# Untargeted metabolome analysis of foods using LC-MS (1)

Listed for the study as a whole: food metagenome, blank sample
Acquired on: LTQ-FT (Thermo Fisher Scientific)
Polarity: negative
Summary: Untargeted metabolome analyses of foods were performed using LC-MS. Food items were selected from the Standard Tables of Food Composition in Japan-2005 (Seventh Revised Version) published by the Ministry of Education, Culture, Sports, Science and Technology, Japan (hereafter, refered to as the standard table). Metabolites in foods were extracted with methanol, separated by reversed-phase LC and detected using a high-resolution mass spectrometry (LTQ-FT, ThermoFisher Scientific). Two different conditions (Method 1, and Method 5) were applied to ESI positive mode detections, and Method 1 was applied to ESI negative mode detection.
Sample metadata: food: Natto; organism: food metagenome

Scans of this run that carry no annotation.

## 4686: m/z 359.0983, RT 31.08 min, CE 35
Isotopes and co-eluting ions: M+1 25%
strong (>30%): 197.011 243.214 242.235
medium (5-30%): 314.301 315.271 341.227 190.990 340.226 244.284 329.359
weak (<5%): 132.058 182.023 114.966 296.338

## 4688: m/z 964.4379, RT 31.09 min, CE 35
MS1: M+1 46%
strong (>30%): 946.471 947.444
medium (5-30%): 928.390 929.478 831.345 849.445
weak (<5%): 832.325 813.255 850.557 867.448 814.440 787.314 483.275 555.348

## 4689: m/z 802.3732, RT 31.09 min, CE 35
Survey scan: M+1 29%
strong (>30%): 784.373
medium (5-30%): 521.387
weak (<5%): 441.325 758.459 766.381 503.304

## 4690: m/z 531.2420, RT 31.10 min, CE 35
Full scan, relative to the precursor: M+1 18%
strong (>30%): 513.303
medium (5-30%): 514.374

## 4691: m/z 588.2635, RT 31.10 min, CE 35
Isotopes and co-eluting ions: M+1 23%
strong (>30%): 570.314 569.318
medium (5-30%): 571.342 544.427
weak (<5%): 543.371 552.392 440.120 553.326 458.284 557.346 473.253 441.264 475.258 459.511

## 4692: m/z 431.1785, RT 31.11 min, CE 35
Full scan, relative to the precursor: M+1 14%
strong (>30%): 386.284 413.216 400.295 412.310
medium (5-30%): 387.271 315.177 401.362 301.215 343.319 300.215 395.400
weak (<5%): 396.232 285.187 185.038

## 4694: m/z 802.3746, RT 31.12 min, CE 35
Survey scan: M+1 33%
strong (>30%): 784.376
medium (5-30%): 521.362
weak (<5%): 758.429 441.311

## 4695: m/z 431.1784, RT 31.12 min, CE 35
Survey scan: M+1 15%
strong (>30%): 386.384 400.262 413.261
medium (5-30%): 387.401 315.244 412.251 343.339 301.294 401.301 396.132 368.282
weak (<5%): 385.343 314.332 395.055

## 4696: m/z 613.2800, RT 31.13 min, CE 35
strong (>30%): 484.326 466.325 595.426
medium (5-30%): 568.400 569.426 594.319 356.396 448.260 422.354
weak (<5%): 384.451 583.485 355.735 582.396 551.426

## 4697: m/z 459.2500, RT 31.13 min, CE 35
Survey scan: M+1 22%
strong (>30%): 414.327
medium (5-30%): 357.363 415.427 440.319
weak (<5%): 428.309 441.264 371.396 396.358 342.221 329.078

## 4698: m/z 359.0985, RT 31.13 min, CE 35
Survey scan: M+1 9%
strong (>30%): 197.006
medium (5-30%): 243.225 242.196 315.199 340.200 341.135 191.045 329.293
weak (<5%): 314.271 182.040 244.249 296.265 324.329

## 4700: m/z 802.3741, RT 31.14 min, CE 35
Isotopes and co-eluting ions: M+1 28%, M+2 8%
strong (>30%): 784.503
medium (5-30%): 783.635 521.341
weak (<5%): 503.391 441.396

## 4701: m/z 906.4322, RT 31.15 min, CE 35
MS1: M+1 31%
strong (>30%): 862.399
medium (5-30%): 818.424 888.473 713.470 832.409 757.485 876.564 819.426 775.535 844.546 887.539
weak (<5%): 557.452 801.429 745.516

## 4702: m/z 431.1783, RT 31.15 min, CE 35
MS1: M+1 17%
strong (>30%): 413.246 386.308
medium (5-30%): 387.327 400.246 412.381 401.353 369.380 343.352
weak (<5%): 300.112 395.296 396.367 315.189 301.297 316.273

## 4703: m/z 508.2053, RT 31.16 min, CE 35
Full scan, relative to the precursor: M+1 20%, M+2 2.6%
strong (>30%): 490.242 421.349
medium (5-30%): 478.364 403.342 460.271 472.250 446.230
weak (<5%): 428.315 464.294 346.233 257.105 332.309 357.213 210.122

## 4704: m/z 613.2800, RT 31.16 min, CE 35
strong (>30%): 484.341 466.278 595.306
medium (5-30%): 568.432 569.443 594.323 422.319 356.337 497.469 384.340 582.395
weak (<5%): 448.286 496.506 498.265

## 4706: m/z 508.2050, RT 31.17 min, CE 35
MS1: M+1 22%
strong (>30%): 490.242
medium (5-30%): 421.294 478.290 403.298 460.359 446.298 472.279
weak (<5%): 428.312 464.375 346.260 210.071 292.232 257.101 332.183

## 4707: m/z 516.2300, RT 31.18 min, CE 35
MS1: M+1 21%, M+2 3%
strong (>30%): 498.290
medium (5-30%): 385.080 497.495 486.336 471.411 468.326 257.154 472.465
weak (<5%): 485.493 287.185 367.234 210.071 454.423 355.133

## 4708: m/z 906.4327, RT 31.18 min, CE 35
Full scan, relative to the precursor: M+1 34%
strong (>30%): 862.441
medium (5-30%): 713.455 818.422 888.521 876.423 757.496 832.517 819.520 775.512 844.503
weak (<5%): 887.723 745.442 801.402 536.442

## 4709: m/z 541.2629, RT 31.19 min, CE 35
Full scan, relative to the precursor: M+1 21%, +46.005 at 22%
strong (>30%): 412.369 523.241 497.350
medium (5-30%): 524.295 511.489 479.358
weak (<5%): 184.072 243.085 395.330 507.397 397.383 394.377 425.358 427.461

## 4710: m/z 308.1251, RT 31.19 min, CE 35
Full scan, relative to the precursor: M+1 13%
strong (>30%): 278.202 164.008 234.085 130.003 290.124
medium (5-30%): 147.066 143.105 246.178
weak (<5%): 221.183 260.172 125.041 264.266 142.178 177.115

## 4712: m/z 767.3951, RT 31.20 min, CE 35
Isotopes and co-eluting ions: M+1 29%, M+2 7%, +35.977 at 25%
strong (>30%): 749.422 680.510 705.471 533.338
medium (5-30%): 551.498 423.427 602.441 489.363 723.518 737.451 450.416 505.461 719.464 748.788

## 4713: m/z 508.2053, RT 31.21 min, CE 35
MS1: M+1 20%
strong (>30%): 490.324
medium (5-30%): 421.345 478.272 403.287 460.373 446.318 472.328
weak (<5%): 428.278 464.329 346.249 210.167 257.207 308.246 332.190

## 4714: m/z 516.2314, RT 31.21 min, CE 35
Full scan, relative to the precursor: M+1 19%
strong (>30%): 498.319
medium (5-30%): 497.589 385.199 471.369 486.417 472.367 257.193 468.335 287.213
weak (<5%): 485.593 367.131 454.341 480.241 210.133

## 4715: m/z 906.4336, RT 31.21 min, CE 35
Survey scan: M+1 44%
strong (>30%): 862.459
medium (5-30%): 818.464 888.440 713.481 832.478 876.565 757.535 819.446 844.503
weak (<5%): 775.448 887.469 801.451 745.564 788.463

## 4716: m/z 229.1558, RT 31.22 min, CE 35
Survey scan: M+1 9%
strong (>30%): 185.103 130.015
weak (<5%): 116.077 211.151 114.994

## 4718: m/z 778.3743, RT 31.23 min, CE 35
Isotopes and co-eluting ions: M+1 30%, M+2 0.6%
strong (>30%): 734.368
medium (5-30%): 760.388 748.366 585.332 691.489 704.393 629.391 690.409 647.463 673.426 759.398
weak (<5%): 660.491 628.512 716.385

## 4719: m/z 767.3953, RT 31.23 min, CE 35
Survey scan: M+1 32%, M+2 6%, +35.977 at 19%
strong (>30%): 749.347 680.513 533.425 705.555
medium (5-30%): 450.348 423.322 505.426 722.658 719.589 737.351 551.427 602.309 732.468
weak (<5%): 489.819

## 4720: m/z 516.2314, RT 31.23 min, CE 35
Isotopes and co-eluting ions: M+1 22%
strong (>30%): 498.282
medium (5-30%): 497.535 385.273 486.335 471.303 468.236 472.339 287.050 257.167
weak (<5%): 367.198 485.482 454.401 480.297 210.026

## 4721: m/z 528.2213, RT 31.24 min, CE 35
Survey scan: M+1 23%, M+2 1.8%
strong (>30%): 299.194 510.273 413.280 228.159
medium (5-30%): 210.115 395.182 202.118 241.218 398.322 511.358
weak (<5%): 484.387 509.358 483.293 399.389
